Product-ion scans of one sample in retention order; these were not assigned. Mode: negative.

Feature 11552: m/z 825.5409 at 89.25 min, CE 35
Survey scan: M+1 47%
mz = { 765.3550, 766.5107, 777.6813 };
intensity = { 5, 100, 2 };

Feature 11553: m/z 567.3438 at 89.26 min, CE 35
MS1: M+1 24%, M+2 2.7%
mz = { 507.4382, 549.5098 };
intensity = { 100, 4 };

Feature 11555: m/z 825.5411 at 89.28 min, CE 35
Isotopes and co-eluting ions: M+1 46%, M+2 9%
mz = { 765.4432, 779.3934 };
intensity = { 100, 2 };

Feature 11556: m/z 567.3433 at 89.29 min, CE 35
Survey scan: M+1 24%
mz = { 507.3027, 549.3819 };
intensity = { 100, 3 };

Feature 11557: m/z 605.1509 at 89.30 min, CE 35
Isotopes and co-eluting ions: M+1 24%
mz = { 269.1267, 270.1349, 271.1629, 311.1042, 312.1981, 323.2715, 444.1921, 456.2567, 473.1454, 474.1923, 545.2062, 546.2556, 562.1086, 563.2441, 564.2719, 570.2548, 587.4006, 588.3034 };
intensity = { 93, 77, 3, 2, 5, 2, 6, 3, 11, 51, 7, 38, 3, 13, 100, 3, 5, 5 };

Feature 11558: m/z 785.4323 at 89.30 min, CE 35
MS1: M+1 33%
mz = { 454.2782, 455.3482, 456.3090, 474.9129, 509.6165, 591.1793, 610.5488, 702.5883, 708.2940, 709.1418, 728.2924, 740.4689, 750.7520, 752.8202, 762.5327, 767.1005, 770.2731, 771.3840 };
intensity = { 32, 7, 100, 13, 9, 9, 19, 10, 27, 15, 10, 19, 16, 11, 13, 20, 9, 11 };

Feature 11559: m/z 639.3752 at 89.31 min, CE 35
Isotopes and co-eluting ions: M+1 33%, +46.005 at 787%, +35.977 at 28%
mz = { 249.1836, 389.2566, 407.1545, 409.3593, 421.3398, 432.9103, 471.1713, 477.0848, 485.0561, 494.4145, 515.2967, 530.9211, 551.6523, 579.0964, 592.8736, 595.2705, 611.4307, 621.3412 };
intensity = { 100, 20, 14, 15, 15, 24, 18, 15, 25, 16, 17, 28, 24, 19, 34, 41, 25, 67 };

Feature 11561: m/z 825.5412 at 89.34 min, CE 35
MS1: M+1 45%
mz = { 765.4046, 806.8943 };
intensity = { 100, 2 };

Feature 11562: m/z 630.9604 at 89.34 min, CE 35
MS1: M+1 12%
mz = { 198.9955, 200.0983, 268.9964, 279.2996, 281.2812, 331.2341, 369.0465, 381.1288, 457.1068, 469.2500, 484.5600, 551.3071, 563.1682, 569.2757, 584.4792, 587.7482, 612.3110, 613.3843 };
intensity = { 30, 21, 25, 21, 87, 92, 38, 100, 30, 20, 26, 20, 53, 25, 18, 47, 63, 42 };

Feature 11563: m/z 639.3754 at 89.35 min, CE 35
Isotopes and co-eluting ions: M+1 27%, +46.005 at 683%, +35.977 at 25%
mz = { 235.0668, 302.0150, 397.3878, 425.3806, 478.5851, 483.4790, 493.6564, 549.0236, 552.9020, 562.8922, 578.5867, 579.2504, 580.9627, 592.9249, 595.4820, 597.2198, 609.6440, 621.4335 };
intensity = { 19, 9, 15, 8, 10, 10, 9, 24, 11, 9, 9, 16, 8, 11, 11, 9, 8, 100 };

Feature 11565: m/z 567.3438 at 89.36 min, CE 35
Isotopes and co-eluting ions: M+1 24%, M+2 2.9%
mz = { 506.1855, 507.5842, 508.4293, 521.9417, 549.5948 };
intensity = { 2, 27, 100, 3, 4 };

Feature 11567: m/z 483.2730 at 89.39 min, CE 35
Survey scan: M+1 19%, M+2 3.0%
mz = { 153.0266, 227.1186, 255.3207, 391.2816, 465.3468 };
intensity = { 6, 5, 100, 4, 3 };

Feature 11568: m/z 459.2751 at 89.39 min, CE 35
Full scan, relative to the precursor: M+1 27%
mz = { 145.0353, 163.1671, 205.0325, 223.1260, 313.2917, 329.4044, 391.0224, 399.3079, 401.2549, 415.3626, 431.0299, 441.3025, 443.2393 };
intensity = { 100, 4, 4, 4, 11, 2, 2, 4, 3, 13, 3, 10, 6 };

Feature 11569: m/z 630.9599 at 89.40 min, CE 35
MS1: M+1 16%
mz = { 199.1833, 219.0256, 280.3179, 281.0377, 331.0515, 369.1462, 381.0914, 409.4577, 431.3313, 481.0811, 562.5464, 563.2750, 569.3254, 584.1115, 585.2317, 587.3561, 593.0909, 612.8260 };
intensity = { 30, 19, 40, 67, 100, 23, 70, 35, 29, 31, 40, 29, 15, 50, 21, 19, 16, 58 };

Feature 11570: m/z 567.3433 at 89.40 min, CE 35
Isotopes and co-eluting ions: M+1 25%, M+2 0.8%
mz = { 507.3867, 508.3548, 522.1012, 532.3088, 549.7335 };
intensity = { 46, 100, 2, 2, 3 };

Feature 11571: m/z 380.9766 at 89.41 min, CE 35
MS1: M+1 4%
mz = { 118.8456, 140.9047, 161.1172, 169.0623, 182.9552, 195.0551, 231.0132, 293.2881, 319.3510, 321.3701, 331.1861, 333.2364, 335.3040, 342.0576, 345.2952, 362.4064, 363.3047, 363.9074 };
intensity = { 7, 8, 7, 21, 11, 6, 23, 10, 33, 19, 7, 10, 32, 7, 7, 47, 100, 7 };

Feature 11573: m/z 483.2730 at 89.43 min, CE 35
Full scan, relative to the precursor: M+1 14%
mz = { 152.9740, 227.1061, 255.2592, 391.2931, 465.4089 };
intensity = { 5, 4, 100, 3, 3 };

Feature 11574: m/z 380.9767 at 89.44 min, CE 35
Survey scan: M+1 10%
mz = { 119.0366, 169.0895, 218.1508, 231.0018, 242.0019, 248.9314, 295.2126, 296.2049, 301.2729, 319.3593, 323.1270, 327.2319, 336.1985, 337.2801, 353.3402, 362.3026, 363.2847, 365.0246 };
intensity = { 27, 25, 10, 19, 8, 17, 16, 8, 11, 34, 13, 12, 24, 100, 12, 54, 77, 11 };

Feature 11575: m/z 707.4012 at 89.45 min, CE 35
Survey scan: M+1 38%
mz = { 221.1433, 235.2084, 239.2760, 249.1767, 252.9551, 277.3485, 429.2221, 446.3727, 457.3295, 475.3434, 557.4759, 558.4554, 621.2223, 634.9606, 660.9378, 662.8240, 675.3854, 689.5477 };
intensity = { 25, 8, 17, 17, 21, 22, 7, 11, 41, 100, 9, 10, 12, 13, 9, 13, 10, 24 };

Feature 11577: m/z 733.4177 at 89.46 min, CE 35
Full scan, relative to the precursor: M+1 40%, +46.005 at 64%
mz = { 291.2013, 399.2067, 428.7928, 479.5380, 497.3058, 501.3161, 515.4084, 621.4674, 643.1987, 647.3338, 659.2879, 663.3334, 671.7590, 673.3971, 689.2034, 697.2767, 714.6673, 715.4027 };
intensity = { 5, 3, 2, 10, 12, 5, 3, 6, 5, 3, 3, 5, 4, 4, 16, 6, 11, 100 };

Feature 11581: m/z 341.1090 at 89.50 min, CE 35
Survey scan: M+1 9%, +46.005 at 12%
mz = { 143.0610, 161.0157, 178.9666, 182.9462, 183.9752, 199.1122, 269.7255, 279.1632, 281.2213, 283.3505, 295.3366, 297.2452, 298.3093, 312.3526, 322.2736, 323.3305, 325.2551, 326.1920 };
intensity = { 20, 11, 100, 30, 18, 9, 9, 25, 11, 11, 25, 57, 10, 10, 33, 96, 33, 12 };

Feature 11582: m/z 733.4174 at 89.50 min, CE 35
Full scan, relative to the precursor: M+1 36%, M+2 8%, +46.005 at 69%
mz = { 291.1564, 479.3572, 487.7217, 497.4871, 515.4097, 605.4737, 621.1702, 646.6458, 663.3868, 669.5610, 675.5406, 686.5878, 687.2571, 689.3530, 697.2715, 713.1559, 715.2673, 731.4875 };
intensity = { 3, 18, 3, 13, 4, 3, 4, 2, 5, 3, 3, 3, 3, 22, 6, 4, 100, 3 };

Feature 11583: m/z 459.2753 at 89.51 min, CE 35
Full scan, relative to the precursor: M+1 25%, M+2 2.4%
mz = { 144.9852, 146.0833, 310.1860, 313.2664, 314.3484, 400.1562, 414.3767, 426.1783, 441.2779, 442.3122, 443.4485, 445.4289, 454.3817, 455.1366 };
intensity = { 100, 46, 2, 6, 5, 2, 5, 3, 2, 19, 6, 33, 3, 3 };

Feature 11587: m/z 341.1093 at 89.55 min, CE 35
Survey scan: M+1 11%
mz = { 113.0602, 143.0558, 161.0587, 179.0167, 183.0595, 184.1466, 185.0904, 256.8285, 279.2369, 281.2859, 295.2819, 297.1402, 298.3394, 299.2826, 305.2858, 322.2534, 323.2993, 325.2936 };
intensity = { 6, 6, 7, 85, 24, 13, 14, 7, 30, 19, 17, 59, 13, 7, 11, 14, 100, 25 };

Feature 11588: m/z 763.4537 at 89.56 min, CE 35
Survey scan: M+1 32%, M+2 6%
mz = { 631.3001, 703.4471, 716.9388, 718.8359, 719.4824, 742.8611 };
intensity = { 10, 100, 3, 2, 3, 5 };

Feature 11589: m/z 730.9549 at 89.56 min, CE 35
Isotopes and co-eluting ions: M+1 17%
mz = { 211.0264, 269.2061, 281.0763, 312.0247, 371.1734, 381.0753, 431.3114, 467.5079, 480.9357, 512.2603, 524.2144, 531.0343, 599.7072, 683.9578, 692.7509, 694.3253, 696.2166, 713.1888 };
intensity = { 33, 38, 100, 32, 30, 35, 32, 27, 27, 50, 26, 32, 38, 32, 29, 26, 30, 59 };

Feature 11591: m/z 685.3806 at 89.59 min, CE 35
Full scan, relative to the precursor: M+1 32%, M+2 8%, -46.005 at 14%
mz = { 249.2626, 277.3153, 279.1649, 280.1317, 347.1653, 405.2610, 407.1355, 423.3071, 424.2614, 485.3741, 519.4948, 538.2890, 569.4969, 609.5805, 638.9478, 655.3022, 666.5225, 667.3674 };
intensity = { 15, 27, 19, 5, 5, 5, 12, 19, 20, 6, 8, 5, 4, 7, 100, 5, 8, 7 };

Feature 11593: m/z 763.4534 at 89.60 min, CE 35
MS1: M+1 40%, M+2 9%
mz = { 293.3481, 631.4439, 673.2531, 703.4796, 717.4005, 743.0372, 745.0034, 745.6616 };
intensity = { 2, 12, 3, 100, 3, 4, 2, 2 };

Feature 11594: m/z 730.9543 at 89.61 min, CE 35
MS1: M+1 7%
mz = { 281.1057, 331.0298, 381.3163, 419.1173, 428.6684, 431.1924, 449.4235, 484.0705, 567.1196, 584.9147, 633.1454, 668.1434, 671.1152, 684.4671, 709.7397, 712.4308, 713.0915, 713.7023 };
intensity = { 97, 36, 100, 40, 42, 67, 54, 37, 54, 48, 74, 42, 46, 58, 37, 55, 45, 58 };

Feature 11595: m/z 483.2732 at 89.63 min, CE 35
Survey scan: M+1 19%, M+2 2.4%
mz = { 153.0403, 227.0899, 228.0026, 280.2437, 318.2803, 350.1814, 391.9491, 421.4395, 428.3389, 429.2868, 434.0237, 440.4843, 455.1379, 465.2045, 466.2549, 467.4292, 469.3366, 470.4737 };
intensity = { 23, 13, 11, 35, 6, 6, 10, 56, 34, 32, 13, 6, 10, 20, 48, 6, 100, 35 };

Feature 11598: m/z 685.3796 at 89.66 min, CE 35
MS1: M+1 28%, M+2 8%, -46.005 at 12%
mz = { 255.2601, 256.1561, 277.3322, 279.2978, 327.1466, 405.0961, 406.1965, 407.0458, 423.4009, 424.3434, 425.2419, 532.2133, 539.7881, 573.4485, 639.1208, 665.0385, 666.9843, 668.0600 };
intensity = { 7, 10, 25, 14, 5, 7, 10, 11, 26, 34, 15, 6, 10, 7, 100, 6, 20, 13 };

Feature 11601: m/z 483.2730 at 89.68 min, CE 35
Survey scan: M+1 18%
mz = { 153.0787, 255.2512, 256.2767, 280.1902, 349.9761, 387.0825, 392.3571, 421.4075, 428.4823, 429.2450, 434.1884, 438.1588, 439.9901, 465.6661, 466.5447, 468.7416, 469.4537, 470.3068 };
intensity = { 5, 53, 100, 10, 3, 3, 3, 17, 5, 5, 2, 2, 3, 9, 3, 4, 16, 13 };

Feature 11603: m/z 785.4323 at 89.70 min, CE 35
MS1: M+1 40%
mz = { 285.3487, 425.5168, 454.1852, 455.2208, 499.7961, 593.2603, 605.2072, 609.0366, 617.7505, 683.6157, 707.3997, 727.6721, 738.9561, 739.7062, 741.2075, 748.5153, 749.5378, 766.7784 };
intensity = { 12, 12, 100, 37, 8, 9, 17, 15, 12, 19, 93, 9, 11, 17, 29, 14, 10, 34 };

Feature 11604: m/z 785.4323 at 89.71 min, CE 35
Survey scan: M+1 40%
mz = { 242.0114, 456.0139, 598.2057, 604.2684, 617.6151, 620.0128, 657.2101, 706.5723, 708.4921, 740.5684, 742.2292, 745.9658, 748.7108, 750.5928, 752.4136, 767.4849, 768.4286, 772.8631 };
intensity = { 8, 100, 6, 6, 7, 6, 6, 5, 16, 22, 7, 9, 4, 14, 7, 5, 10, 6 };

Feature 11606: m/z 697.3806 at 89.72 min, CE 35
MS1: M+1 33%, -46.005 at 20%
mz = { 280.1677, 401.0415, 416.2045, 443.4029, 447.4077, 457.8189, 462.3849, 463.3622, 471.2043, 595.3072, 619.7341, 637.2694, 638.6254, 650.6335, 651.2606, 653.7231, 677.1268, 679.6169 };
intensity = { 7, 4, 5, 10, 3, 6, 4, 3, 5, 6, 3, 11, 3, 5, 100, 3, 3, 7 };

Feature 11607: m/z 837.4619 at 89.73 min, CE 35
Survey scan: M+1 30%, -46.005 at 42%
mz = { 413.5036, 463.3675, 485.4332, 543.0922, 613.3532, 685.5004, 692.7203, 709.7659, 732.8379, 737.6799, 758.7963, 777.0353, 791.4844, 793.2392, 801.0967, 807.3087, 816.6082, 819.3441 };
intensity = { 24, 13, 33, 10, 8, 30, 12, 15, 20, 48, 17, 11, 89, 100, 8, 23, 35, 47 };

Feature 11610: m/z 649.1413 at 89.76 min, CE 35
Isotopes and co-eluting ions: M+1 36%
mz = { 284.9575, 530.9337, 567.7172, 569.5911, 598.9936, 605.1782, 610.9803, 612.6405, 617.9935, 619.3199, 621.4910, 631.3585 };
intensity = { 2, 3, 2, 4, 3, 100, 2, 4, 2, 3, 2, 4 };

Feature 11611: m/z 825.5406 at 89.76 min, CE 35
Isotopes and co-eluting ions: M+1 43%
mz = { 365.3233, 765.8197, 766.5257, 790.5082, 791.3867, 808.4786 };
intensity = { 2, 28, 100, 9, 3, 5 };

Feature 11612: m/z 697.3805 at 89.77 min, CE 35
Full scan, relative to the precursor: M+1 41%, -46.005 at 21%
mz = { 205.2314, 249.2686, 251.2209, 277.1378, 279.2673, 309.3297, 357.2803, 410.4949, 419.3375, 496.4837, 568.6207, 613.2184, 619.3201, 651.0980, 657.2239, 678.6912, 679.6720, 691.3948 };
intensity = { 3, 5, 4, 3, 6, 8, 9, 4, 6, 4, 5, 9, 3, 100, 4, 26, 7, 6 };

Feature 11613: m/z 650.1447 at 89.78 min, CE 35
mz = { 457.5092, 474.2684, 479.5335, 536.7504, 551.9887, 564.2148, 574.5069, 587.4429, 588.4501, 592.4830, 604.5796, 606.1446, 613.7076, 619.3766, 626.6465, 630.1398, 631.5330, 633.3585 };
intensity = { 8, 9, 10, 10, 13, 8, 10, 14, 9, 11, 9, 100, 17, 11, 16, 11, 37, 10 };

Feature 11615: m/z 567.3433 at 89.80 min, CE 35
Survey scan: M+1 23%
mz = { 507.2975 };
intensity = { 100 };

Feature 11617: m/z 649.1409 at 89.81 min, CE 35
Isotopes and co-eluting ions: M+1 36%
mz = { 370.9070, 431.3439, 479.1971, 503.2464, 530.7071, 574.6190, 575.3725, 589.6100, 592.2068, 603.1238, 605.1835, 610.6229, 625.6707, 631.4855 };
intensity = { 2, 3, 2, 2, 2, 3, 4, 3, 2, 3, 100, 2, 3, 9 };

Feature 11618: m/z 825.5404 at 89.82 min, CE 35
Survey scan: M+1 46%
mz = { 437.0366, 694.3705, 765.8517, 766.5878, 777.4509, 780.5417, 782.5148, 790.5096 };
intensity = { 3, 5, 14, 100, 2, 5, 4, 4 };

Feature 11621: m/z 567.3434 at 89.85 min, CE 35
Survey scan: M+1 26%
mz = { 507.2927 };
intensity = { 100 };

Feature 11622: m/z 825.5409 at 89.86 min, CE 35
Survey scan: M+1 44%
mz = { 269.2044, 564.0470, 693.3872, 765.3749 };
intensity = { 2, 3, 3, 100 };

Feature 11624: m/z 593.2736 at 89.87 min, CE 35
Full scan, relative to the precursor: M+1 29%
mz = { 223.1047, 241.0046, 277.2068, 284.1957, 299.1716, 312.9404, 315.1525, 332.9356, 341.0902, 461.3127, 473.0381, 494.9340, 531.5612, 547.0103, 549.5610, 557.2516, 575.5793, 577.5348 };
intensity = { 11, 60, 22, 20, 94, 10, 100, 11, 21, 11, 10, 11, 24, 16, 48, 13, 48, 16 };

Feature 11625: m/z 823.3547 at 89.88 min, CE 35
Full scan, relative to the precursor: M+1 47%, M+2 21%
mz = { 263.2250, 269.0973, 279.1334, 311.2630, 397.3433, 443.3313, 463.3461, 545.1866, 563.3457, 567.3713, 585.2025, 673.4465, 691.3514, 763.6213, 779.0261, 786.5661, 787.4183, 805.1575 };
intensity = { 5, 100, 5, 5, 3, 11, 3, 14, 36, 4, 10, 5, 49, 3, 5, 11, 8, 14 };

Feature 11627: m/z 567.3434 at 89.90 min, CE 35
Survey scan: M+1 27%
mz = { 507.3516, 508.3377, 549.5009, 550.4374 };
intensity = { 78, 100, 4, 3 };

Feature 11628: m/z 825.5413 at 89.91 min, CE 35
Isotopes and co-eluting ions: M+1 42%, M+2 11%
mz = { 277.2715, 760.8504, 765.4471, 789.4446 };
intensity = { 3, 4, 100, 3 };

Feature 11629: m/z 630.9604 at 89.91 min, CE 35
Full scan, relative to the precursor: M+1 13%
mz = { 199.0575, 268.9244, 279.2577, 280.9948, 331.0546, 369.1248, 381.1197, 431.2161, 470.3741, 520.2078, 540.1351, 563.3142, 584.5383, 585.4040, 594.4139, 612.3086, 613.4016, 614.2065 };
intensity = { 18, 30, 32, 100, 41, 16, 45, 21, 19, 27, 15, 97, 33, 34, 23, 41, 18, 17 };

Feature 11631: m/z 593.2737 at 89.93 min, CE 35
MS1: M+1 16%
mz = { 222.9906, 241.0492, 277.2373, 284.0938, 299.1126, 315.1252, 332.9976, 447.3016, 475.2482, 487.2606, 503.1912, 531.1721, 533.0014, 548.7999, 549.5744, 557.4942, 575.6339, 577.4402 };
intensity = { 36, 38, 52, 17, 100, 89, 8, 16, 14, 11, 10, 8, 9, 22, 11, 8, 52, 18 };

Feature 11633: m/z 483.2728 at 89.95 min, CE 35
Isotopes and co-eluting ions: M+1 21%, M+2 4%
mz = { 152.9539, 227.0223, 245.1449, 249.1588, 311.2842, 313.3576, 317.0063, 349.1788, 391.3083, 397.2054, 423.2712, 433.0944, 437.4791, 439.4035, 447.2435, 451.2559, 464.6630, 465.4094 };
intensity = { 65, 65, 13, 10, 10, 8, 15, 39, 55, 10, 10, 13, 11, 20, 9, 19, 16, 100 };

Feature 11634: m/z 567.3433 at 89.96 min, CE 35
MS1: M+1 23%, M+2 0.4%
mz = { 507.4877, 508.3704, 549.6115 };
intensity = { 61, 100, 4 };

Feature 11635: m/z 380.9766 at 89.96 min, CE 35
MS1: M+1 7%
mz = { 119.0081, 168.9512, 190.8832, 230.9940, 235.0692, 279.8266, 289.2647, 295.3326, 307.2604, 319.2364, 321.3271, 323.2275, 337.3236, 352.2408, 362.4001, 363.2612, 365.2689, 366.0620 };
intensity = { 28, 69, 11, 41, 10, 14, 15, 74, 19, 38, 21, 11, 100, 12, 60, 84, 13, 18 };

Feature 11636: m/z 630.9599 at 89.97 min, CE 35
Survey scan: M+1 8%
mz = { 199.1624, 219.1145, 331.2011, 367.0135, 381.1125, 430.8211, 481.0485, 491.3801, 563.2328, 568.1010, 569.1183, 570.5226, 573.4223, 585.0773, 587.0495, 593.4091, 612.4724, 613.4177 };
intensity = { 23, 27, 80, 13, 50, 14, 49, 34, 100, 20, 21, 43, 16, 45, 51, 36, 19, 21 };

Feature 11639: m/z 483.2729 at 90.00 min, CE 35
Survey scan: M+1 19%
mz = { 153.0188, 227.1165, 255.2738, 349.1259, 391.2112, 451.2441, 465.2731 };
intensity = { 4, 5, 100, 3, 3, 2, 8 };

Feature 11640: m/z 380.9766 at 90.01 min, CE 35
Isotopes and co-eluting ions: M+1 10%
mz = { 118.9308, 168.9111, 230.9124, 235.0364, 266.8560, 293.2342, 295.3388, 311.8673, 321.1359, 322.2854, 322.9876, 335.0236, 336.1161, 337.3441, 344.8022, 362.3994, 363.3857, 365.2885 };
intensity = { 15, 63, 49, 9, 12, 8, 59, 10, 11, 10, 14, 19, 9, 100, 12, 27, 80, 40 };

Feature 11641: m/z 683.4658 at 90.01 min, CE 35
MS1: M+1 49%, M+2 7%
mz = { 255.2615, 277.2888, 279.1384, 423.3511, 445.1906, 458.8314, 521.4753, 553.4523, 615.0734, 623.0220, 633.2763, 636.8976, 639.1948, 641.6348, 647.9272, 655.7195, 664.9063, 665.6440 };
intensity = { 37, 100, 10, 32, 4, 3, 5, 4, 7, 8, 3, 4, 5, 3, 9, 5, 6, 9 };

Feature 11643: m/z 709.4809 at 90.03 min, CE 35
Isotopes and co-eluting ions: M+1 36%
mz = { 244.2550, 279.2620, 341.2304, 343.2007, 357.3356, 430.4687, 447.1794, 521.1016, 525.5511, 559.1588, 647.5286, 653.3154, 658.8831, 664.7143, 665.3729, 667.4099, 691.0801, 693.3066 };
intensity = { 4, 100, 4, 3, 5, 4, 4, 3, 4, 4, 4, 4, 3, 4, 5, 6, 4, 14 };

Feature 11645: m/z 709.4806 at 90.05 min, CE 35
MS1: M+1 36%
mz = { 279.2728, 429.3353, 447.2257, 448.2197 };
intensity = { 100, 2, 13, 3 };

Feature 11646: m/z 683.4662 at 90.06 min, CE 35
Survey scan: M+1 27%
mz = { 233.2730, 255.3109, 275.2265, 277.2889, 279.2886, 393.6563, 413.2661, 423.2976, 447.3680, 509.4333, 515.0944, 607.1094, 615.5831, 625.2810, 637.2359, 639.2756, 665.5306, 666.5792 };
intensity = { 7, 35, 5, 100, 19, 8, 4, 15, 6, 4, 9, 5, 4, 5, 7, 10, 7, 11 };

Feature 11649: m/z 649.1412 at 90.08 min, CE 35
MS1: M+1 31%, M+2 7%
mz = { 395.3828, 406.9016, 452.9942, 459.0624, 484.0739, 504.3494, 524.3890, 571.4352, 580.1762, 586.8002, 587.8187, 589.5938, 604.0215, 605.3928, 606.2087, 610.1470, 631.6368, 632.5001 };
intensity = { 5, 6, 10, 14, 7, 9, 6, 7, 6, 8, 15, 5, 5, 38, 100, 5, 25, 31 };

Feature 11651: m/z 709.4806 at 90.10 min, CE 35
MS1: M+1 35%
mz = { 279.2499, 280.3244, 429.2260, 447.1813, 448.3486 };
intensity = { 100, 33, 2, 12, 7 };

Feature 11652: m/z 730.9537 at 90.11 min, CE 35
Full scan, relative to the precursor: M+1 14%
mz = { 281.1981, 331.0736, 419.1490, 431.1091, 581.0995, 608.6403, 629.1388, 634.4630, 646.4376, 647.1356, 656.2206, 670.4543, 684.3840, 685.2156, 686.2695, 710.4061, 712.4610, 713.4429 };
intensity = { 17, 49, 22, 32, 22, 20, 18, 16, 21, 33, 18, 17, 100, 17, 26, 19, 20, 82 };

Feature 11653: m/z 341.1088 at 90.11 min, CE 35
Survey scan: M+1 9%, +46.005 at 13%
mz = { 101.0642, 113.0109, 119.0558, 143.0586, 161.0359, 178.9810, 182.9535, 184.0589, 255.0563, 279.3212, 283.2399, 295.2555, 296.3672, 297.3395, 305.2259, 322.2778, 323.3463, 325.1824 };
intensity = { 7, 11, 8, 12, 15, 88, 20, 18, 8, 20, 7, 14, 9, 61, 12, 18, 100, 18 };

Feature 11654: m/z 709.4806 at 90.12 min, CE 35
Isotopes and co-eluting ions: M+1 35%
mz = { 278.7029, 279.3467, 280.3155, 281.2672, 445.2925, 447.3873, 448.5061, 449.4035, 477.3946, 589.6093, 664.2635, 665.3088, 667.5807, 675.2473, 677.2686, 691.0015, 693.7431, 696.4183 };
intensity = { 8, 90, 100, 40, 5, 9, 11, 4, 6, 4, 8, 7, 6, 4, 4, 4, 8, 5 };

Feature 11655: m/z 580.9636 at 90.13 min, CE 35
mz = { 280.8844, 285.9822, 318.8367, 330.9994, 381.0743, 383.3968, 409.1932, 433.4647, 434.3903, 476.0207, 508.8575, 521.3229, 523.1979, 534.9782, 536.4583, 545.4053, 562.5859, 563.3907 };
intensity = { 19, 17, 11, 48, 12, 14, 11, 31, 100, 14, 13, 13, 12, 12, 21, 21, 41, 57 };

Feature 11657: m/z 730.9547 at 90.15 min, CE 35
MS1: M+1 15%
mz = { 216.2607, 241.1397, 265.2638, 281.1172, 318.9152, 330.9421, 380.9080, 450.2336, 461.3633, 466.7235, 469.0342, 481.0839, 531.2459, 563.0600, 591.3140, 597.4056, 666.7053, 713.1709 };
intensity = { 35, 23, 25, 53, 84, 56, 60, 15, 18, 26, 20, 24, 29, 33, 16, 19, 100, 49 };

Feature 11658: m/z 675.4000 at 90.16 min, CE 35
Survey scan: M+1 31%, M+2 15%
mz = { 196.8386, 215.1938, 276.0125, 387.2328, 395.2236, 396.9989, 439.2108, 477.3608, 590.7955, 611.2110, 621.2919, 629.1400, 631.4220, 637.2538, 641.3720, 655.0512, 656.5187, 657.5505 };
intensity = { 6, 100, 5, 4, 9, 6, 9, 25, 6, 5, 4, 14, 19, 4, 10, 11, 8, 10 };

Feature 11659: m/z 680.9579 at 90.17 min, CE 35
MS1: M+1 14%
mz = { 249.2964, 250.2854, 252.1472, 336.1039, 381.2593, 405.3170, 426.9883, 431.1658, 449.4168, 481.2943, 581.1696, 617.3144, 636.2979, 637.2690, 643.3317, 662.3365, 663.0287, 663.6992 };
intensity = { 69, 24, 24, 26, 22, 69, 32, 29, 33, 22, 27, 48, 100, 34, 26, 37, 76, 41 };

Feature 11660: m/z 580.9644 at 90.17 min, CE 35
mz = { 269.0332, 280.9216, 293.2475, 327.1467, 331.1122, 434.3323, 453.0234, 466.1237, 483.3934, 503.2278, 513.1685, 519.6705, 521.3839, 534.2618, 536.2823, 552.5596, 562.7493, 563.5642 };
intensity = { 32, 51, 23, 24, 49, 100, 29, 27, 27, 27, 24, 23, 32, 34, 42, 23, 77, 65 };

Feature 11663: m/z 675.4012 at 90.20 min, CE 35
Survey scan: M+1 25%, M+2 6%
mz = { 197.1376, 215.1912, 279.3394, 309.2957, 351.3469, 395.0312, 439.1976, 476.5302, 477.4203, 517.4591, 563.2844, 590.9846, 603.4365, 630.9931, 631.8004, 634.7637, 655.0342, 657.5278 };
intensity = { 6, 60, 100, 5, 6, 12, 5, 4, 21, 3, 3, 11, 6, 4, 12, 4, 4, 10 };

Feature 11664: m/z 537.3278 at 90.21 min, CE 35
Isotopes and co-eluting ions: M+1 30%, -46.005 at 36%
mz = { 235.0463, 253.2381, 302.0365, 360.9946, 393.2531, 402.6615, 405.2915, 447.3236, 449.3547, 452.6680, 474.1815, 475.4595, 476.7112, 491.0173, 491.7534, 501.3569, 519.4793, 521.4437 };
intensity = { 4, 4, 3, 3, 3, 3, 2, 4, 10, 3, 5, 17, 2, 100, 3, 3, 30, 14 };

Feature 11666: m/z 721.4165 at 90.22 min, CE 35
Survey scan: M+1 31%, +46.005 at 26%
mz = { 225.2175, 253.2610, 255.3209, 277.3090, 391.3366, 443.1840, 461.3652, 580.0989, 605.2396, 640.3447, 660.3992, 661.3375, 675.3802, 677.2314, 691.4855, 700.7510, 702.9714, 703.5783 };
intensity = { 70, 9, 100, 47, 12, 31, 33, 8, 9, 8, 17, 8, 19, 15, 7, 21, 9, 31 };

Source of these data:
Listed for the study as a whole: Petroselinum crispum, blank sample
MS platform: LTQ-FT (Thermo Fisher Scientific)
Sample: cultivar: Paramount; tissue: shoot; treatment: greenhouse grown, 15N labeled; organism: Petroselinum crispum
Dataset: LC-MS analysis of parsley
Repository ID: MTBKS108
